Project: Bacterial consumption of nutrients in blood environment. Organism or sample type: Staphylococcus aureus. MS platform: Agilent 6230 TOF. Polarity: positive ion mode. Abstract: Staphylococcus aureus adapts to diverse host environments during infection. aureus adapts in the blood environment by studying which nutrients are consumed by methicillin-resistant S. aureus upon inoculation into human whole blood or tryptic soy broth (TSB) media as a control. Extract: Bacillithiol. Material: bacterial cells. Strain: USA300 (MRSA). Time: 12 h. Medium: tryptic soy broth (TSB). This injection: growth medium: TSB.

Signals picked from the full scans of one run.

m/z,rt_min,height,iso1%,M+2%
85.586,12.90,5.1e4,-,-
259.219,12.93,1.2e5,15,-
245.239,12.95,1.7e5,19,-
203.227,12.98,1.1e5,13,-
451.309,13.00,8.4e4,29,-
202.196,13.03,4.0e5,-,-
242.239,13.05,1.0e5,16,-
285.282,13.11,5.9e4,-,-
221.066,13.25,5.5e4,10,-
133.132,13.26,2.0e5,-,-
199.034,13.40,6.7e4,-,-
307.267,13.64,5.1e4,23,-
295.266,13.69,5.6e4,24,-
264.224,14.03,6.4e4,19,-
441.796,14.08,5.3e4,54,-
205.066,14.54,6.4e4,-,-
479.210,15.46,6.7e4,-,-
105.086,15.51,8.3e5,-,-
477.211,15.51,5.6e5,-,-
